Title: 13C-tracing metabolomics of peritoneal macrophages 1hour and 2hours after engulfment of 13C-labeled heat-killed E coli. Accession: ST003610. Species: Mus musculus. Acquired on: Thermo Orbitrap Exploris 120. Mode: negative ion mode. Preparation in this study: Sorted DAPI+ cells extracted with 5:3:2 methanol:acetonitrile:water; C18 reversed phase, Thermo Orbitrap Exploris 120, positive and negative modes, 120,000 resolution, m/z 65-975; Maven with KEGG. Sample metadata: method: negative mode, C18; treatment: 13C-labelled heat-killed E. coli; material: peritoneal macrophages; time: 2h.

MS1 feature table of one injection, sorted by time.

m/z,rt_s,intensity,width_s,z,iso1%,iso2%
521.397,214,9.6e4,8,-,-,-
389.287,214,9.1e4,2,-,-,-
457.275,214,8.9e4,2,-,-,-
248.582,214,7.8e4,2,-,-,-
127.841,214,7.7e4,19,-,-,-
517.261,214,6.6e4,2,-,-,-
673.464,214,9.0e4,3,-,-,-
734.435,214,7.9e4,3,-,-,-
293.175,214,6.1e4,2,-,-,-
776.553,214,5.3e5,4,-,-,-
656.458,214,2.3e5,23,-,-,-
575.248,214,8.0e4,6,-,-,-
83.025,215,4.6e5,1,-,-,-
415.211,215,1.0e5,8,-,-,-
180.034,215,9.1e4,3,-,-,-
160.937,215,2.5e5,3,-,-,-
523.350,215,2.1e5,3,-,-,-
329.270,215,1.7e5,3,-,-,-
817.623,215,1.1e5,2,-,-,-
158.912,215,8.9e4,7,-,-,-
277.058,215,8.1e4,5,-,-,-
404.139,215,7.0e4,1,-,-,-
757.657,215,5.4e5,3,1,67,20
445.372,215,4.6e5,3,1,31,-
365.250,215,4.6e5,8,-,-,-
369.269,215,3.6e5,1,-,-,-
589.469,215,2.7e5,3,1,48,-
367.246,215,2.3e5,7,-,-,-
567.536,215,2.2e5,2,1,42,-
68.174,215,1.3e5,3,-,-,-
691.537,215,1.3e5,2,-,-,-
383.257,215,1.3e5,33,-,-,-
798.558,215,1.1e5,7,1,71,-
341.223,215,2.4e5,2,-,-,-
402.142,215,1.5e5,11,-,-,-
762.508,215,1.5e5,8,-,-,-
411.234,215,1.3e5,9,-,-,-
699.479,215,1.2e5,3,-,-,-
343.220,215,1.1e5,3,-,-,-
740.636,215,1.1e5,8,-,-,-
885.550,215,9.2e4,3,-,-,-
70.816,215,7.9e4,2,-,-,-
278.055,216,1.5e5,14,-,-,-
539.390,216,1.4e5,26,-,-,-
112.015,216,1.1e5,9,-,-,-
509.394,216,1.0e5,3,-,-,-
758.527,216,2.3e5,3,-,-,-
526.377,216,1.0e5,15,-,-,-
822.439,216,1.0e5,12,-,-,-
791.403,216,1.0e5,5,-,-,-
395.239,216,9.1e4,4,-,-,-
263.950,216,8.7e4,2,-,-,-
438.307,216,8.0e4,4,-,-,-
820.537,216,6.1e4,2,-,-,-
681.553,216,2.7e5,8,-,-,-
537.394,216,2.5e5,21,-,-,-
75.284,216,2.5e5,12,-,-,-
366.221,216,1.2e5,1,-,-,-
407.060,216,1.0e5,5,-,-,-
345.174,216,9.2e4,6,-,-,-
725.497,216,8.9e4,1,-,-,-
248.973,216,8.6e4,2,-,-,-
481.115,216,8.2e4,6,-,-,-
218.852,216,8.0e4,3,-,-,-
160.868,216,7.8e4,5,-,-,-
413.231,216,7.2e4,2,-,-,-
509.387,216,3.8e5,6,-,-,-
841.535,216,1.9e5,2,-,-,-
597.369,216,1.3e5,2,-,-,-
423.145,216,1.1e5,9,-,-,-
677.449,216,1.1e5,2,-,-,-
845.547,216,1.1e5,2,-,-,-
444.261,216,9.1e4,4,-,-,-
149.905,216,8.4e4,2,-,-,-
581.401,217,1.3e5,18,-,-,-
172.843,217,1.2e5,2,-,-,-
774.636,217,1.2e5,11,-,-,-
337.018,217,1.1e5,11,-,-,-
339.231,217,7.5e4,6,-,-,-
821.649,217,4.1e5,28,-,-,-
757.524,217,3.4e5,26,-,-,-
447.236,217,1.8e5,6,-,-,-
509.330,217,1.7e5,5,-,-,-
797.555,217,1.6e5,8,-,-,-
794.569,217,1.3e5,3,-,-,-
367.249,217,1.3e5,4,-,-,-
125.900,217,1.2e5,7,-,-,-
256.846,217,1.1e5,4,-,-,-
75.395,217,8.8e4,22,-,-,-
369.268,218,3.7e5,4,-,-,-
509.384,218,3.5e5,10,-,-,-
160.937,218,2.3e5,3,-,-,-
309.280,218,1.8e5,2,-,-,-
733.434,218,1.6e5,6,-,-,-
573.323,218,1.4e5,10,-,-,-
570.466,218,1.3e5,5,-,-,-
738.520,218,1.2e5,2,-,-,-
411.288,218,1.1e5,7,-,-,-
97.328,218,1.0e5,3,-,-,-
336.966,218,9.1e4,5,-,-,-
159.066,218,8.5e4,4,-,-,-
451.292,218,8.4e4,2,-,-,-
525.374,218,3.5e5,31,-,-,-
465.307,218,8.8e4,2,-,-,-
591.343,218,9.8e4,2,-,-,-
513.303,218,7.5e4,3,-,-,-
665.317,218,7.0e4,2,-,-,-
275.071,218,2.0e5,10,-,-,-
127.341,218,1.6e5,8,-,-,-
799.555,218,1.1e5,2,-,-,-
371.138,218,1.1e5,7,-,-,-
348.093,218,8.1e4,3,-,-,-
774.545,219,4.5e5,25,-,-,-
365.250,219,3.8e5,4,-,-,-
737.517,219,2.3e5,18,-,-,-
160.038,219,1.4e5,15,-,-,-
565.245,219,1.0e5,3,-,-,-
518.281,219,1.0e5,5,-,-,-
673.463,219,9.3e4,2,-,-,-
521.219,219,9.3e4,5,-,-,-
770.571,219,8.4e4,2,-,-,-
641.572,219,7.3e4,2,-,-,-
367.246,219,2.2e5,6,-,-,-
91.816,219,8.4e4,13,-,-,-
712.486,219,8.2e4,2,-,-,-
367.216,219,1.2e5,9,-,-,-
510.389,219,1.0e5,4,-,-,-
837.486,219,8.8e4,3,-,-,-
276.054,219,4.6e5,37,-,-,-
229.067,219,1.0e5,2,-,-,-
505.375,219,8.0e4,2,-,-,-
475.382,219,7.5e4,2,-,-,-
649.518,220,1.7e5,30,-,-,-
713.426,220,1.1e5,6,-,-,-
821.566,220,1.0e5,1,-,-,-
650.306,220,1.0e5,2,-,-,-
444.261,220,1.0e5,2,-,-,-
151.874,220,8.2e4,2,-,-,-
793.535,220,7.1e4,3,-,-,-
773.634,220,2.1e5,6,-,-,-
422.150,220,1.3e5,5,-,-,-
793.558,220,1.3e5,8,-,-,-
82.972,220,1.2e5,8,-,-,-
75.506,220,1.0e5,29,-,-,-
116.931,220,4.4e5,3,-,-,-
116.926,220,4.0e5,6,-,-,-
773.532,220,1.9e5,12,-,-,-
378.294,220,1.7e5,10,-,-,-
505.206,220,1.3e5,7,-,-,-
759.618,220,1.2e5,3,-,-,-
97.327,220,1.0e5,3,-,-,-
330.292,220,9.5e4,4,-,-,-
411.234,220,9.2e4,5,-,-,-
279.047,221,4.7e5,61,-,-,-
866.464,221,3.5e5,10,1,64,-
702.597,221,3.3e5,5,-,-,-
535.413,221,3.0e5,6,-,-,-
389.325,221,2.4e5,8,-,-,-
361.278,221,2.2e5,7,-,-,-
420.153,221,2.1e5,11,-,-,-
826.495,221,1.6e5,4,1,51,-
781.571,221,1.4e5,6,-,-,-
538.396,221,1.3e5,2,-,-,-
147.959,221,1.2e5,7,-,-,-
445.256,221,1.1e5,14,-,-,-
611.329,221,1.1e5,8,-,-,-
792.532,221,1.1e5,11,-,-,-
197.077,221,1.0e5,3,-,-,-
465.307,221,9.6e4,4,-,-,-
737.625,221,9.1e4,1,-,-,-
539.326,221,8.0e4,7,-,-,-
83.025,221,3.1e5,1,-,-,-
248.582,221,1.9e5,1,-,-,-
580.360,221,1.3e5,5,-,-,-
597.368,221,9.6e4,5,-,-,-
641.572,221,7.9e4,1,-,-,-
287.994,221,4.0e5,9,-,-,-
365.251,221,3.0e5,5,-,-,-
159.942,221,1.8e5,8,-,-,-
444.262,221,1.0e5,1,-,-,-
714.508,221,9.9e4,3,-,-,-
395.239,221,8.7e4,3,-,-,-
174.042,221,8.2e4,4,-,-,-
740.539,221,4.2e5,7,-,-,-
594.376,221,3.5e5,6,-,-,-
365.164,221,3.1e5,8,-,-,-
711.478,221,1.5e5,2,-,-,-
551.363,221,1.2e5,4,-,-,-
703.599,221,1.2e5,5,-,-,-
161.100,221,1.1e5,5,-,-,-
169.016,221,1.1e5,4,-,-,-
585.528,221,9.6e4,7,-,-,-
754.552,221,8.7e4,6,-,-,-
819.496,222,4.6e5,5,1,51,-
729.563,222,3.6e5,4,-,-,-
425.186,222,3.5e5,9,1,29,-
579.358,222,3.4e5,5,-,-,-
369.269,222,2.7e5,2,-,-,-
85.171,222,2.5e5,8,-,-,-
453.271,222,2.5e5,6,-,-,-
